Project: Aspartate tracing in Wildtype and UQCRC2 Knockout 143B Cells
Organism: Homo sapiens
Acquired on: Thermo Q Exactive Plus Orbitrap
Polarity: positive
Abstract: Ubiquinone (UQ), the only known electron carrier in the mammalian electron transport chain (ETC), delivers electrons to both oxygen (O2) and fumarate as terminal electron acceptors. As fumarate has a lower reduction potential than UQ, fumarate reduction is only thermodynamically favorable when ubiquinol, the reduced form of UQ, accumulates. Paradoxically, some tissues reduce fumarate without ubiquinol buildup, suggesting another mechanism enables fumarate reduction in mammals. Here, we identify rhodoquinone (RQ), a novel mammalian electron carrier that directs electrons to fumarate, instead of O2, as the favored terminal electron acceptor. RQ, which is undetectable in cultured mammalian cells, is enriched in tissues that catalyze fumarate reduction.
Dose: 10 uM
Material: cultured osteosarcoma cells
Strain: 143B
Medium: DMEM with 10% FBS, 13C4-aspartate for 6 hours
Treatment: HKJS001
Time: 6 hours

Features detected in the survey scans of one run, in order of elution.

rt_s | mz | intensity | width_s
377 | 295.128 | 5.1e4 | 19
377 | 174.112 | 4.7e4 | 65
378 | 88.073 | 4.9e4 | 26
378 | 98.060 | 3.3e4 | 17
378 | 156.981 | 3.2e4 | 16
378 | 141.051 | 3.2e4 | 9
378 | 122.006 | 3.2e4 | 17
380 | 212.033 | 5.6e4 | 49
380 | 198.149 | 4.0e4 | 41
380 | 127.123 | 3.6e4 | 12
380 | 101.071 | 3.3e4 | 10
380 | 402.321 | 2.8e4 | 9
381 | 272.147 | 5.2e4 | 81
381 | 226.180 | 4.9e4 | 33
381 | 121.101 | 4.5e4 | 108
381 | 137.025 | 3.2e4 | 10
383 | 261.144 | 1.1e5 | 26
383 | 168.102 | 5.7e4 | 179
383 | 393.297 | 4.7e4 | 26
383 | 223.169 | 4.7e4 | 52
383 | 206.139 | 4.0e4 | 32
383 | 134.060 | 4.0e4 | 32
383 | 282.279 | 3.7e4 | 35
383 | 225.138 | 3.4e4 | 33
384 | 148.097 | 2.0e5 | 20
384 | 182.048 | 9.8e4 | 15
384 | 112.100 | 7.3e4 | 15
384 | 126.055 | 5.9e4 | 129
384 | 181.059 | 4.4e4 | 54
384 | 215.128 | 3.0e4 | 13
384 | 74.024 | 2.8e4 | 10
386 | 160.108 | 1.1e5 | 16
386 | 221.074 | 8.5e4 | 48
386 | 270.214 | 5.7e4 | 94
386 | 127.074 | 4.0e4 | 51
386 | 220.040 | 3.0e4 | 7
387 | 212.086 | 2.0e5 | 73
387 | 194.048 | 1.8e5 | 26
387 | 288.202 | 6.8e4 | 23
387 | 118.080 | 5.4e4 | 15
387 | 186.076 | 4.4e4 | 15
387 | 224.106 | 3.6e4 | 22
387 | 391.283 | 3.4e4 | 36
387 | 134.117 | 3.3e4 | 6
387 | 159.157 | 3.3e4 | 16
387 | 227.154 | 3.3e4 | 39
387 | 192.175 | 2.8e4 | 15
388 | 235.080 | 2.2e5 | 158
388 | 222.108 | 2.0e5 | 25
388 | 256.059 | 6.3e4 | 26
388 | 170.154 | 5.4e4 | 131
388 | 244.093 | 5.3e4 | 31
388 | 304.175 | 5.2e4 | 49
388 | 385.093 | 4.7e4 | 17
388 | 158.027 | 4.5e4 | 16
388 | 209.154 | 4.4e4 | 29
388 | 304.190 | 4.3e4 | 20
388 | 212.073 | 4.0e4 | 10
388 | 312.362 | 3.8e4 | 39
388 | 148.076 | 3.2e4 | 41
390 | 243.185 | 2.3e5 | 10
390 | 84.081 | 1.5e5 | 147
390 | 244.079 | 1.4e5 | 22
390 | 74.099 | 1.3e5 | 13
390 | 320.143 | 6.0e4 | 16
390 | 356.217 | 5.8e4 | 15
390 | 161.110 | 5.0e4 | 122
390 | 196.063 | 4.7e4 | 15
390 | 82.066 | 3.9e4 | 29
390 | 157.170 | 3.0e4 | 25
391 | 291.084 | 1.8e5 | 17
391 | 374.213 | 1.5e5 | 15
391 | 204.086 | 8.1e4 | 23
391 | 212.108 | 7.8e4 | 36
391 | 132.065 | 4.3e4 | 61
391 | 260.052 | 4.2e4 | 15
391 | 163.123 | 3.2e4 | 17
391 | 264.195 | 2.6e4 | 16
393 | 488.394 | 1.5e5 | 22
393 | 257.134 | 7.9e4 | 12
393 | 396.195 | 7.9e4 | 15
393 | 118.092 | 6.4e4 | 10
393 | 468.221 | 5.8e4 | 10
393 | 273.048 | 5.5e4 | 13
393 | 146.027 | 5.3e4 | 26
393 | 141.983 | 5.1e4 | 57
393 | 209.068 | 3.8e4 | 17
393 | 222.116 | 3.3e4 | 12
393 | 502.172 | 3.3e4 | 13
393 | 177.127 | 2.9e4 | 10
394 | 162.050 | 2.3e5 | 17
394 | 217.118 | 1.6e5 | 23
394 | 118.091 | 1.4e5 | 15
394 | 133.101 | 1.0e5 | 164
394 | 257.074 | 9.4e4 | 17
394 | 293.080 | 7.4e4 | 16
394 | 315.062 | 6.0e4 | 16
394 | 500.296 | 5.9e4 | 15
394 | 279.116 | 5.7e4 | 19
394 | 118.099 | 4.8e4 | 9
394 | 212.127 | 4.7e4 | 29
394 | 73.078 | 4.5e4 | 17
394 | 355.111 | 3.7e4 | 9
396 | 212.105 | 1.9e5 | 84
396 | 313.066 | 1.4e5 | 19
396 | 298.161 | 1.2e5 | 19
396 | 72.084 | 9.6e4 | 10
396 | 88.079 | 5.7e4 | 10
396 | 114.104 | 4.7e4 | 23
396 | 759.219 | 4.6e4 | 29
396 | 418.176 | 4.4e4 | 10
396 | 212.064 | 3.7e4 | 10
396 | 268.139 | 3.7e4 | 23
396 | 212.115 | 3.4e4 | 9
397 | 127.050 | 6.3e4 | 15
397 | 284.294 | 4.2e4 | 52
397 | 118.073 | 3.3e4 | 6
397 | 211.994 | 2.8e4 | 12
397 | 245.149 | 2.6e4 | 12
399 | 351.143 | 1.1e5 | 23
399 | 235.205 | 5.1e4 | 147
399 | 199.096 | 4.3e4 | 90
400 | 373.137 | 6.7e4 | 19
400 | 173.155 | 4.3e4 | 39
400 | 284.961 | 4.0e4 | 51
400 | 257.124 | 3.7e4 | 15
400 | 186.221 | 3.3e4 | 36
400 | 149.026 | 2.8e4 | 12
402 | 156.102 | 2.1e5 | 22
402 | 116.066 | 8.3e4 | 7
402 | 117.067 | 6.6e4 | 7
402 | 308.279 | 4.0e4 | 28
402 | 144.927 | 3.9e4 | 12
402 | 220.040 | 3.3e4 | 10
402 | 166.097 | 2.6e4 | 12
402 | 162.091 | 2.5e4 | 6
403 | 116.065 | 1.2e5 | 15
403 | 152.056 | 9.7e4 | 25
403 | 610.183 | 7.8e4 | 362
403 | 74.099 | 4.9e4 | 28
403 | 242.175 | 4.5e4 | 15
403 | 206.190 | 3.4e4 | 32
403 | 177.127 | 3.2e4 | 12
404 | 352.305 | 5.5e4 | 116
404 | 343.233 | 5.5e4 | 19
404 | 88.079 | 4.7e4 | 13
404 | 284.098 | 4.4e4 | 17
404 | 151.086 | 4.3e4 | 16
406 | 116.074 | 1.4e5 | 19
406 | 275.090 | 4.1e4 | 22
406 | 458.383 | 4.0e4 | 35
406 | 173.165 | 2.8e4 | 10
407 | 160.034 | 6.0e4 | 15
407 | 220.093 | 5.4e4 | 13
409 | 183.185 | 2.2e5 | 13
409 | 229.170 | 1.2e5 | 4
409 | 116.082 | 6.8e4 | 12
409 | 306.080 | 4.7e4 | 19
409 | 227.154 | 3.7e4 | 10
410 | 189.123 | 2.3e5 | 20
410 | 260.194 | 5.4e4 | 19
410 | 284.294 | 4.9e4 | 64
410 | 212.164 | 4.0e4 | 70
410 | 156.981 | 3.8e4 | 15
410 | 206.102 | 3.2e4 | 12
410 | 206.117 | 2.9e4 | 15
412 | 121.087 | 7.3e4 | 17
412 | 139.112 | 5.0e4 | 83
413 | 327.158 | 1.3e5 | 20
413 | 226.180 | 4.3e4 | 73
413 | 312.362 | 4.0e4 | 28
413 | 123.117 | 3.7e4 | 12
413 | 500.187 | 3.7e4 | 9
413 | 213.112 | 3.7e4 | 25
413 | 90.055 | 3.6e4 | 9
413 | 255.195 | 3.5e4 | 15
413 | 165.102 | 3.3e4 | 10
413 | 178.159 | 3.2e4 | 10
415 | 437.132 | 7.6e4 | 23
415 | 149.096 | 6.3e4 | 371
415 | 108.081 | 4.7e4 | 71
415 | 75.094 | 4.3e4 | 28
415 | 116.112 | 4.3e4 | 16
415 | 209.068 | 4.0e4 | 25
415 | 140.070 | 3.5e4 | 16
416 | 118.123 | 1.4e5 | 25
416 | 163.053 | 7.1e4 | 28
416 | 98.060 | 5.1e4 | 25
416 | 116.079 | 4.9e4 | 12
416 | 227.127 | 3.7e4 | 32
416 | 200.128 | 3.4e4 | 17
416 | 149.020 | 3.3e4 | 19
416 | 220.925 | 3.1e4 | 25
416 | 129.070 | 3.1e4 | 13
416 | 121.028 | 3.0e4 | 28
418 | 134.060 | 4.3e4 | 76
418 | 198.112 | 4.2e4 | 15
418 | 304.175 | 3.3e4 | 9
418 | 151.112 | 3.2e4 | 26
419 | 142.948 | 5.0e4 | 74
